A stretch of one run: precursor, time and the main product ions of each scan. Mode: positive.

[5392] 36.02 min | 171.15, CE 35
m/z  rel. int.
72.17  14
89.10  100
153.14  5

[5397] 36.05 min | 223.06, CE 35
m/z  rel. int.
207.09  100
209.06  8

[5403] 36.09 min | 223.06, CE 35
m/z  rel. int.
207.06  100
209.01  9

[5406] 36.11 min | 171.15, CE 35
m/z  rel. int.
72.11  16
89.12  100
153.20  8

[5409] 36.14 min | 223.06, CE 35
m/z  rel. int.
207.11  100
208.96  8

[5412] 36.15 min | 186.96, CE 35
m/z  rel. int.
88.15  3
97.04  16
115.07  32
124.99  27
128.90  9
142.06  3
143.07  26
145.99  100
163.89  8

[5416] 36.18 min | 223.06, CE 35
m/z  rel. int.
207.11  100
209.03  9

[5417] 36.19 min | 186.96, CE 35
m/z  rel. int.
97.01  17
115.06  32
125.00  26
129.10  8
142.99  24
146.03  100
163.97  9

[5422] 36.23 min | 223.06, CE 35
m/z  rel. int.
207.06  100
209.08  8

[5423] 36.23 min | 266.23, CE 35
m/z  rel. int.
206.12  3
225.13  4
248.06  19
249.14  100
251.11  9

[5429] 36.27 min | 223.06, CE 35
m/z  rel. int.
207.07  100
209.01  9

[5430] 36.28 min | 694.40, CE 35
m/z  rel. int.
284.99  20
357.36  24
438.32  40
497.37  41
522.62  28
547.59  22
579.47  22
581.94  51
595.39  68
603.32  40
605.95  25
613.30  29
617.10  26
659.09  94
662.96  44
675.83  21
676.48  100
677.22  61

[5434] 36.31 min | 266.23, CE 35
m/z  rel. int.
248.47  35
249.08  100
251.03  13

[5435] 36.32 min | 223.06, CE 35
m/z  rel. int.
207.04  100
209.12  8

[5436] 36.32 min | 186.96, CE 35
m/z  rel. int.
97.11  17
115.00  28
124.97  23
129.03  10
142.48  4
143.11  20
145.94  100
164.01  8

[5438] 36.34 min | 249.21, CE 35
m/z  rel. int.
100.41  3
101.15  23
115.00  55
116.58  15
117.23  61
133.04  18
135.09  3
159.21  9
173.02  100
174.21  6
174.98  57
207.12  6
230.87  20

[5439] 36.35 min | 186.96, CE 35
m/z  rel. int.
97.05  17
115.00  26
125.05  27
129.06  8
142.98  24
145.99  100
163.95  7

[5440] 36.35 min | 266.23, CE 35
m/z  rel. int.
248.35  16
249.05  100
250.98  11

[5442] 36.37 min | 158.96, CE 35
m/z  rel. int.
97.04  100
100.92  4
114.98  19
118.02  6
129.05  7

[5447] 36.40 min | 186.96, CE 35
m/z  rel. int.
96.99  16
114.99  28
125.06  21
128.97  8
142.95  25
145.95  100
163.98  8

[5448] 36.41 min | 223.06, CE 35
m/z  rel. int.
207.06  100
208.98  8

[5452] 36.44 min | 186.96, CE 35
m/z  rel. int.
97.01  16
115.05  29
125.01  25
129.05  10
142.36  4
143.09  23
145.94  100
164.01  9

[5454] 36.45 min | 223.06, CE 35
m/z  rel. int.
207.07  100
209.07  10

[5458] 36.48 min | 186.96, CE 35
m/z  rel. int.
97.08  15
115.01  26
124.95  22
129.01  9
143.01  22
145.96  100
163.99  7

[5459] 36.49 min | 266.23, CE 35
m/z  rel. int.
222.30  4
224.82  7
230.29  4
235.07  4
238.13  4
242.50  4
245.67  6
248.32  39
249.18  100
251.07  26
256.80  3

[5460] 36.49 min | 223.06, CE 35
m/z  rel. int.
207.06  100
209.04  9

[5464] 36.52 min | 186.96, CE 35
m/z  rel. int.
97.01  16
114.99  29
125.05  23
128.96  9
142.93  23
145.92  100
163.92  9

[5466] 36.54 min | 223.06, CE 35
m/z  rel. int.
207.03  100
209.06  8

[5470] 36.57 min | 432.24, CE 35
m/z  rel. int.
266.93  4
281.00  8
369.30  6
387.03  100

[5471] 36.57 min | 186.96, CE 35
m/z  rel. int.
97.04  15
115.04  27
124.99  23
129.10  8
142.96  21
145.96  100
164.03  7

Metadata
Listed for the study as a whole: Physcomitrium patens, blank sample
MS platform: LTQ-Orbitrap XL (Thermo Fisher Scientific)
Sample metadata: organism: Physcomitrium patens; tissue: gametophore; treatment: control; strain: Gransden
Title: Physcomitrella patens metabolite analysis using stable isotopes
